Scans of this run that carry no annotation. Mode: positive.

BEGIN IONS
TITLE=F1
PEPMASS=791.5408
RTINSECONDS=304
452.231 10
397.272 18
396.273 86
384.241 5
383.230 6
351.268 29
350.269 100
321.242 5
303.233 30
285.218 6
276.242 10
275.234 23
258.231 5
257.226 26
223.171 6
207.138 6
193.124 15
161.133 6
153.128 6
150.139 6
149.134 31
147.118 7
END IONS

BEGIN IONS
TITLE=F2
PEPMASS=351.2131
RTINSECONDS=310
333.208 6
309.177 5
301.002 5
294.250 6
285.188 5
275.134 5
264.128 7
263.124 38
251.125 6
222.120 7
208.099 6
207.097 100
205.121 6
192.119 6
191.105 6
175.149 6
173.130 5
163.110 8
135.120 5
121.103 14
117.071 5
109.067 7
END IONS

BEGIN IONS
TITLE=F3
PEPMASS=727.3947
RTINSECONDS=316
285.101 10
283.084 16
275.080 9
273.100 36
271.084 26
259.086 33
257.070 12
255.090 22
253.077 10
248.087 10
247.085 100
245.070 16
241.077 13
233.070 13
231.090 16
229.074 54
227.060 11
217.072 21
215.058 13
211.062 15
203.064 10
199.065 11
END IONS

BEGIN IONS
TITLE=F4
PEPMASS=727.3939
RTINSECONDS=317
365.167 12
349.167 10
301.095 10
285.100 9
283.083 22
273.102 26
271.083 17
259.085 38
257.072 24
255.090 24
247.085 100
245.073 12
241.073 13
233.071 17
231.091 24
229.074 63
227.061 12
217.075 31
215.059 16
211.063 20
203.063 12
199.066 12
END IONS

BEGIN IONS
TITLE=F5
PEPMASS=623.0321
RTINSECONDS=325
623.031 93
558.017 36
541.010 11
540.006 100
477.989 37
475.993 22
457.983 6
455.988 20
415.973 14
413.977 14
393.970 20
373.966 4
353.954 5
351.960 10
331.953 10
329.958 4
289.943 7
269.936 4
END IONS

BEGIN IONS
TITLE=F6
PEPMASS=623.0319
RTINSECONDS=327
623.030 96
559.020 5
558.015 34
541.008 12
540.004 100
478.980 5
477.986 42
475.990 21
457.981 6
455.983 22
415.970 15
413.975 15
395.963 5
393.969 25
373.960 5
353.954 5
351.958 8
331.951 14
329.959 4
289.942 7
287.947 6
END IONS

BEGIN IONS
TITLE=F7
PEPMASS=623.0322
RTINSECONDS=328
623.031 100
558.016 33
541.007 11
540.005 95
477.990 34
475.993 19
457.983 6
455.987 18
415.973 12
413.975 12
393.969 21
351.960 6
331.953 9
290.926 4
289.941 6
END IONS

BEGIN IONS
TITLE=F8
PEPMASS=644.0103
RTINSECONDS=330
644.009 5
399.200 5
337.246 6
336.221 11
335.220 100
333.203 6
332.194 7
331.188 33
319.301 11
318.302 74
303.154 4
301.288 8
300.289 12
286.995 4
285.198 5
282.278 5
END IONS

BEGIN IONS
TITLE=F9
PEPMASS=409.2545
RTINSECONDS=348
407.291 4
392.248 5
322.175 10
321.168 100
282.145 6
281.135 76
280.165 15
225.112 12
211.145 4
201.129 5
197.132 5
197.081 5
184.072 4
183.063 9
169.047 16
159.117 4
156.042 6
153.055 5
96.021 4
END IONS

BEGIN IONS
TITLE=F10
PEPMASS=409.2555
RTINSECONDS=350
409.254 33
368.252 6
364.248 7
324.136 6
322.170 41
321.166 100
293.178 8
282.136 17
281.135 83
249.167 6
211.140 7
197.081 7
184.039 6
183.065 12
177.166 7
171.115 6
169.050 37
156.042 15
141.067 6
139.035 8
121.104 6
97.031 13
END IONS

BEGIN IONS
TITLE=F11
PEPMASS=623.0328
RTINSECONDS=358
623.031 100
559.017 4
558.016 32
541.007 12
540.005 94
478.986 5
477.988 40
475.994 22
457.982 6
455.987 17
415.971 13
413.977 13
395.969 4
393.968 25
373.963 4
353.954 4
351.960 9
333.950 4
331.953 10
291.941 4
289.943 7
END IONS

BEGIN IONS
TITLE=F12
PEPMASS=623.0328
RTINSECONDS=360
623.033 93
558.017 31
541.010 11
540.007 100
478.985 4
477.990 41
475.994 22
457.982 6
455.987 21
415.972 14
413.977 13
393.972 21
353.955 4
351.959 8
331.953 9
329.958 4
291.939 4
290.927 5
289.942 6
269.938 6
END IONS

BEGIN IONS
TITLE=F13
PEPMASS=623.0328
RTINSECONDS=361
623.032 95
558.016 33
541.008 11
540.005 100
477.989 36
475.993 21
457.982 6
455.988 16
415.972 13
413.977 12
395.964 4
393.970 23
353.953 5
351.958 7
331.955 10
290.926 5
289.943 6
287.947 4
END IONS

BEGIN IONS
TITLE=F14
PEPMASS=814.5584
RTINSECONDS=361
520.329 7
519.327 17
518.319 89
461.252 6
460.252 25
459.248 100
320.227 4
104.108 38
END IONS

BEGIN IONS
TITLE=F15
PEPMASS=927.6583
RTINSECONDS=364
632.429 5
631.422 14
614.419 4
613.412 10
595.405 10
371.210 9
354.203 21
353.199 100
336.192 19
335.188 75
317.177 6
END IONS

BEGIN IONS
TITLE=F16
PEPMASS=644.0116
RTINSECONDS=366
644.011 9
433.247 6
405.276 4
369.200 5
349.097 4
335.219 66
335.177 7
334.212 17
333.205 34
318.215 5
317.202 7
315.187 6
247.128 5
223.129 5
206.128 100
185.038 5
173.139 5
170.092 5
155.011 6
135.078 7
105.071 7
95.050 5
END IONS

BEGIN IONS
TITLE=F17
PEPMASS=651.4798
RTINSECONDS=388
338.238 18
337.234 100
319.225 15
221.112 5
208.104 5
207.099 35
195.135 14
195.101 6
178.128 8
177.125 60
166.096 8
END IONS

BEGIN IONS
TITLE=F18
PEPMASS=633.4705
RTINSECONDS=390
337.232 6
320.227 22
319.224 100
317.208 7
207.100 29
END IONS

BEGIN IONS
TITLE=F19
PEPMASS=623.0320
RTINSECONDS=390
623.033 83
558.017 32
541.008 10
540.006 100
478.985 5
477.990 36
475.994 23
457.987 7
455.988 21
415.972 15
413.977 13
393.971 24
373.964 5
353.956 5
351.960 9
333.950 5
331.956 13
329.959 4
290.929 4
289.944 6
269.937 4
END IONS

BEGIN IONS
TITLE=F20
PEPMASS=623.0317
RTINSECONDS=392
623.032 82
558.015 29
541.008 9
540.005 100
478.988 5
477.988 35
475.992 24
457.982 5
455.987 18
415.971 12
413.976 15
395.967 4
393.969 20
373.964 4
351.959 8
333.947 5
331.953 14
289.943 6
287.948 5
125.992 4
END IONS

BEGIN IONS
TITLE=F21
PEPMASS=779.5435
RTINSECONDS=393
485.309 14
484.314 35
483.306 100
481.291 22
467.308 9
466.305 12
465.301 48
451.281 27
423.281 7
409.271 8
395.216 9
383.261 8
341.171 16
319.223 46
314.147 14
313.175 9
312.237 7
286.156 7
205.082 8
155.109 8
150.067 7
149.057 13
END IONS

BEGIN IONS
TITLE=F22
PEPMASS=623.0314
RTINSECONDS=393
623.031 91
559.019 5
558.015 35
541.010 11
540.006 100
478.989 5
477.988 38
475.993 19
457.983 7
455.986 20
415.972 13
413.976 14
395.964 4
393.970 24
353.957 6
351.959 8
333.947 5
331.953 14
329.956 4
290.926 6
289.943 8
287.947 6
END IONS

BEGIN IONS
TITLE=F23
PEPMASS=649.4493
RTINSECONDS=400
649.452 100
647.434 11
467.326 8
375.209 7
357.230 6
351.188 6
335.227 7
315.196 6
307.159 6
279.222 5
265.150 5
243.098 6
219.136 5
203.141 5
196.123 5
193.132 7
157.104 8
149.136 7
139.113 10
139.077 5
109.100 9
109.068 6
END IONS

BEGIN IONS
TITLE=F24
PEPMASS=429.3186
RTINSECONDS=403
429.318 100
409.306 5
392.305 6
367.304 7
314.001 5
272.176 5
239.179 8
218.163 5
215.137 6
175.148 5
173.095 6
170.110 6
163.148 11
161.129 6
157.088 7
157.067 6
151.040 13
145.102 6
134.059 5
124.129 6
119.085 8
97.100 6
END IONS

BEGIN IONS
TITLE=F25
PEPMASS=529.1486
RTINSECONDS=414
529.144 55
487.137 7
486.128 22
485.124 100
485.058 6
483.125 5
468.115 7
467.117 13
459.139 8
458.129 24
457.127 94
456.122 7
442.111 8
441.098 19
440.113 8
439.112 11
423.089 6
415.105 5
414.099 13
413.101 56
397.106 6
147.123 5
END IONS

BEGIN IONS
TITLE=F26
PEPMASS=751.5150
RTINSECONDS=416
751.520 100
613.366 4
543.344 3
479.274 3
465.287 4
437.188 4
435.233 4
431.232 3
424.198 3
391.273 3
309.132 3
285.322 3
255.158 4
245.133 3
245.055 3
229.146 3
188.063 3
184.069 3
182.079 3
162.053 3
145.051 3
134.096 3
END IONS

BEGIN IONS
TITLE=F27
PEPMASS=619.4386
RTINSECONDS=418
619.439 100
558.016 20
541.007 5
540.005 62
478.986 3
477.988 23
475.993 14
457.983 3
455.987 13
415.972 7
413.976 9
393.970 12
373.966 3
353.956 3
351.960 4
331.955 5
291.936 3
289.943 3
125.993 3
END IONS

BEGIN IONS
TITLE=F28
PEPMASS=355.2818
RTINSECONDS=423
355.281 100
339.379 8
338.378 47
296.330 33
END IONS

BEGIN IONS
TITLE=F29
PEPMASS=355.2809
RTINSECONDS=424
355.280 100
339.380 20
338.377 85
297.333 9
296.329 36
100.113 3
END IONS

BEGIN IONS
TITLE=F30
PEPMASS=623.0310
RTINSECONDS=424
623.033 99
559.023 4
558.017 33
541.007 12
540.006 100
478.987 4
477.991 37
475.993 23
457.982 6
455.987 21
415.971 12
413.977 13
395.966 4
393.970 21
373.964 5
353.954 5
351.960 6
331.952 10
289.944 5
269.936 5
END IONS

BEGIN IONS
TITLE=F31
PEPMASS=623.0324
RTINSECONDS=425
623.031 93
558.015 35
541.005 13
540.005 100
478.986 6
477.987 44
475.992 26
457.983 6
455.987 25
415.973 16
413.975 16
395.968 6
393.971 28
373.963 5
353.953 5
351.958 10
333.950 5
331.954 14
291.938 5
289.943 7
287.946 4
269.937 5
END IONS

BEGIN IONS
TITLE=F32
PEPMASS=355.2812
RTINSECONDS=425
355.283 12
339.381 18
338.379 100
297.335 7
296.331 33
END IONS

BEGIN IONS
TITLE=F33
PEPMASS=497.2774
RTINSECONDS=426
497.278 100
495.578 6
495.311 6
494.570 6
442.223 9
441.213 54
386.150 6
385.157 6
303.182 11
291.132 6
270.183 7
211.105 6
201.161 9
193.091 6
184.075 13
181.168 6
169.089 5
165.167 8
147.112 7
135.119 7
131.088 6
95.088 6
END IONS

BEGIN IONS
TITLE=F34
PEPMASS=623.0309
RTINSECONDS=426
623.032 86
558.015 34
541.009 12
540.005 100
478.985 5
477.989 37
475.994 24
457.983 7
455.986 20
415.971 17
413.975 16
395.962 5
393.969 25
353.954 5
351.958 9
333.950 4
331.954 13
329.958 4
290.927 5
289.942 7
287.946 4
269.937 6
END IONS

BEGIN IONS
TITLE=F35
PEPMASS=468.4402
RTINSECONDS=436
468.439 22
466.300 6
465.290 5
369.353 26
368.351 100
328.322 16
312.301 11
311.294 77
102.094 8
END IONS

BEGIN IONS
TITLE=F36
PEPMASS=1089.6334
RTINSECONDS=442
1089.640 100
1087.616 20
1056.636 17
1055.653 16
1055.608 19
1044.617 16
971.574 19
931.535 32
929.535 17
917.542 16
898.559 20
771.438 20
739.419 20
737.424 16
697.425 15
683.387 20
666.638 28
629.364 20
627.363 20
625.368 18
543.288 25
429.224 19
END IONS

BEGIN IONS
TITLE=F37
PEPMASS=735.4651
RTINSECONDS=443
735.465 36
648.384 28
647.377 41
607.345 48
589.370 28
576.350 28
575.351 56
573.359 33
557.345 28
487.266 33
463.262 26
461.248 40
448.243 26
447.235 100
445.255 31
435.233 35
423.234 47
407.236 45
335.218 41
335.147 32
263.126 53
207.099 35
END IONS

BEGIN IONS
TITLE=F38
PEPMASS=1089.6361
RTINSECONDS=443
1089.634 100
1087.627 17
1055.634 16
1043.589 21
972.579 18
971.575 22
931.544 42
897.530 26
827.492 16
813.473 18
787.463 17
771.422 15
753.447 18
739.435 16
713.427 17
666.635 22
643.381 17
641.369 23
627.356 21
613.335 15
443.244 18
221.114 15
END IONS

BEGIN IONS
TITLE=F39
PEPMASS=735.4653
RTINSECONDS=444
647.375 45
607.344 29
589.367 25
575.355 50
557.345 33
517.353 20
501.280 24
487.266 56
463.266 30
461.249 39
452.320 84
451.317 100
448.242 19
447.234 93
445.254 21
435.233 33
423.235 36
407.237 25
335.143 19
263.125 25
211.057 22
207.099 23
END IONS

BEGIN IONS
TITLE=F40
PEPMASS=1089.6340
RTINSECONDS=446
1089.632 100
1087.635 24
1057.631 25
1055.618 37
933.557 39
931.535 27
739.425 22
737.451 21
695.422 23
683.394 23
668.639 20
666.640 33
653.373 21
643.372 19
629.317 20
613.337 20
603.353 22
571.309 19
471.268 22
405.227 22
389.217 21
331.184 32
END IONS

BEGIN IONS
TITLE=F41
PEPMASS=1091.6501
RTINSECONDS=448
1091.666 100
1089.637 48
987.607 20
934.559 33
933.555 65
932.541 23
899.533 21
812.466 20
781.461 20
773.442 34
711.421 25
683.396 25
667.630 25
601.337 27
501.240 22
459.233 24
419.209 21
417.219 22
389.233 20
333.203 28
247.132 25
207.098 28
END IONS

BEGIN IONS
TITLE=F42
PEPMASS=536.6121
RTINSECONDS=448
536.610 100
534.595 2
534.362 1
285.331 1
284.331 4
209.112 1
199.144 1
120.097 1
END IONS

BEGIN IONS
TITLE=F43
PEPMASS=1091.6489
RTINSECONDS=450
1091.647 100
1089.634 33
1058.640 20
1057.642 31
1045.610 16
987.590 14
934.548 24
933.554 36
931.540 25
773.444 21
666.639 16
629.355 14
627.354 22
613.335 17
603.352 15
601.336 15
589.328 19
573.349 17
431.236 14
389.226 18
377.157 16
207.098 17
END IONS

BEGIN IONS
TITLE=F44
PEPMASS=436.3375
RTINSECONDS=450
436.339 100
281.203 6
280.188 12
263.238 5
255.218 8
247.161 6
215.185 9
203.184 18
201.164 11
191.180 6
189.165 10
184.073 7
183.048 7
175.144 18
166.103 6
163.153 7
159.122 10
149.131 14
135.119 5
135.075 6
133.102 8
109.105 7
END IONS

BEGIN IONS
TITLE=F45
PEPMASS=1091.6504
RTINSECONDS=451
1091.653 100
1089.637 46
1045.603 29
934.566 20
933.544 37
931.552 21
897.528 20
773.443 25
755.443 27
741.448 42
701.388 20
666.635 28
628.388 18
627.357 20
613.340 22
601.331 18
599.355 19
589.331 24
555.330 21
519.258 19
447.233 22
429.229 21
END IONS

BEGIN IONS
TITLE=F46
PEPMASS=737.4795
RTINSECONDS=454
737.477 64
591.381 33
577.372 80
559.359 32
517.357 42
474.374 60
447.235 40
435.234 44
423.235 100
407.240 61
349.159 45
335.144 63
333.198 38
322.136 37
295.150 32
263.127 54
253.106 47
236.155 32
223.129 51
211.055 50
207.099 33
195.100 32
END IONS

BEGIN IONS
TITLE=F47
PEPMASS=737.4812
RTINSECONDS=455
737.488 72
607.348 44
577.369 100
573.371 30
573.341 38
559.357 39
519.255 39
461.249 41
447.234 53
435.235 37
423.236 50
421.258 31
407.244 63
335.146 50
333.203 38
322.142 46
279.123 33
263.127 67
253.104 42
223.128 52
211.059 39
207.097 43
END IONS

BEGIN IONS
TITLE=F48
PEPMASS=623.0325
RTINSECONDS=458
623.032 100
620.709 5
558.018 37
541.010 13
540.007 99
478.984 4
477.990 45
475.993 26
457.984 6
455.989 21
415.972 14
413.977 13
395.966 5
393.970 24
373.966 4
353.958 4
351.959 11
331.954 13
291.937 5
289.944 7
287.948 5
245.937 4
END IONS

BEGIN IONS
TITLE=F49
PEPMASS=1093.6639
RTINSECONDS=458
1093.670 100
1091.648 15
1090.634 8
1060.673 8
1059.666 15
1005.589 8
933.549 20
773.445 7
715.444 7
653.359 12
631.346 8
629.368 10
613.358 8
603.344 8
601.347 7
589.334 10
585.334 9
519.267 7
501.245 7
459.233 7
447.236 9
431.245 8
END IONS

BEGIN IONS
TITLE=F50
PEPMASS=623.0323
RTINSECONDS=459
623.033 92
558.016 32
541.010 12
540.006 100
477.989 45
475.993 29
457.981 6
455.986 25
415.971 15
413.978 16
395.966 6
393.970 29
373.965 5
353.955 5
351.958 8
333.951 6
331.955 13
311.946 4
291.938 4
290.926 5
289.942 7
287.949 5
END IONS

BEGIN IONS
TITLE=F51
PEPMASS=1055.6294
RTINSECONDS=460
1055.632 100
1011.596 31
1010.590 44
1009.584 38
899.552 41
897.538 94
853.496 32
811.461 44
747.450 33
740.450 42
739.439 55
721.425 46
715.427 31
713.424 30
683.407 32
630.367 44
629.362 73
613.374 36
613.342 32
597.338 30
589.335 31
517.280 33
END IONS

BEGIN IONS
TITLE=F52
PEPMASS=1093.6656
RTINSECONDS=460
1093.666 100
1091.652 14
1059.661 6
1006.583 4
1005.580 7
947.574 7
935.567 4
934.556 10
933.558 22
931.576 6
915.550 4
899.555 5
787.469 5
773.445 6
753.459 5
739.435 4
715.435 5
627.346 4
615.350 5
603.348 4
601.340 5
589.334 5
END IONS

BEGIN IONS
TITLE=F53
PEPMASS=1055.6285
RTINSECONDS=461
1055.635 100
1025.655 33
1009.584 42
969.559 31
901.569 34
899.550 44
898.549 33
897.539 42
867.555 31
853.503 31
851.494 45
811.459 37
793.472 40
741.444 47
739.440 97
697.434 33
693.396 33
683.380 32
653.369 38
641.386 47
629.367 72
589.336 35
END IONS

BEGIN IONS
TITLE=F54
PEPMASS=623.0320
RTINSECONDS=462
623.032 89
558.016 32
541.008 10
540.006 100
478.991 5
477.989 35
475.993 22
457.983 7
455.986 19
415.972 14
413.976 15
393.970 21
373.962 4
353.957 5
351.960 9
331.953 11
290.926 4
289.943 8
269.937 4
END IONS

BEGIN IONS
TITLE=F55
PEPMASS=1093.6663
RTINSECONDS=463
1093.669 100
1091.651 99
1090.638 48
1089.644 30
933.558 32
931.552 17
899.544 17
773.442 22
713.430 18
713.396 19
643.379 22
629.368 20
615.355 18
613.329 18
603.344 19
601.335 21
587.353 23
573.328 19
531.294 20
443.240 17
405.226 19
365.158 18
END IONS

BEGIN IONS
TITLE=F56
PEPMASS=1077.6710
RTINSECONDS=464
1077.674 100
1075.650 30
1074.635 9
933.554 11
931.578 10
918.569 14
917.558 27
915.557 9
883.557 12
773.450 9
771.463 12
769.463 9
757.453 12
755.458 12
741.445 8
629.363 10
627.358 9
603.346 8
587.358 9
503.260 8
487.267 8
389.229 8
END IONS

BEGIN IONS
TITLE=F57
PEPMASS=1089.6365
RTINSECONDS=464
1089.643 100
919.534 29
767.468 33
741.447 57
725.415 32
723.439 32
666.639 38
641.373 42
629.357 54
627.372 32
615.363 30
613.333 40
603.350 41
602.341 37
601.338 53
589.341 47
587.339 29
577.332 33
573.343 33
571.362 30
503.288 28
347.183 30
END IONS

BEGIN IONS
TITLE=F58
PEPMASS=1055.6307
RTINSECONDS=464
1055.630 100
1009.587 35
899.550 32
897.535 43
863.536 33
793.479 35
777.479 33
753.454 55
741.444 33
739.449 44
725.402 34
721.428 32
715.426 36
669.395 43
643.387 35
629.378 66
555.330 41
513.309 34
417.223 34
347.182 33
263.125 32
163.114 32
END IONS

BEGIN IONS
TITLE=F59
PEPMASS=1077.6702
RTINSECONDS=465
1077.674 100
1075.656 62
1074.644 20
1073.634 18
1043.664 19
933.560 17
917.554 18
785.469 15
783.474 22
773.454 14
771.463 15
769.438 14
759.457 14
615.345 27
601.343 19
590.347 15
577.334 14
545.290 15
405.231 14
349.195 21
333.202 15
207.097 26
END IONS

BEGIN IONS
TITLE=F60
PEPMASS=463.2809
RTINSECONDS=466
463.278 100
356.225 8
355.224 48
END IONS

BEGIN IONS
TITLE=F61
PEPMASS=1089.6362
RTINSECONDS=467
1089.641 100
959.580 29
931.537 32
899.545 32
755.441 25
753.455 27
741.457 28
729.453 25
713.405 36
697.415 24
666.637 49
643.392 28
641.361 24
629.367 40
599.350 24
589.334 31
569.328 23
529.283 24
503.260 25
461.248 24
405.231 25
333.203 26
END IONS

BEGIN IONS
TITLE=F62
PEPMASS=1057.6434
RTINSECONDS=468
1057.648 100
1055.634 18
1025.657 20
1023.643 18
971.570 16
970.563 16
969.555 26
901.565 16
900.558 16
899.550 30
865.544 23
812.476 14
811.461 24
795.499 20
793.469 15
753.462 18
741.446 21
723.426 16
683.416 18
641.362 18
630.368 16
629.365 27
END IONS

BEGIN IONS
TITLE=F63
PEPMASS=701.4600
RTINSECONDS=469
655.415 42
615.388 38
614.378 43
613.371 80
597.375 34
575.353 72
567.330 60
527.298 100
503.297 44
487.268 90
486.290 51
485.279 31
463.267 70
461.251 51
445.251 35
391.249 43
335.218 86
333.205 42
303.157 47
247.130 42
223.131 37
207.101 36
END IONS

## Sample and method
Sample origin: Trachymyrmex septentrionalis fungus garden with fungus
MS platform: maXis
Extract: dichloromethane-methanol 2:1
Method: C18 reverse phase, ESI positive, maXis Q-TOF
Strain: JKS1884
Material: fungus garden
Title: 3D Trachymyrmex septentrionalis fungus garden colonized with JKS1884 - deconstruction
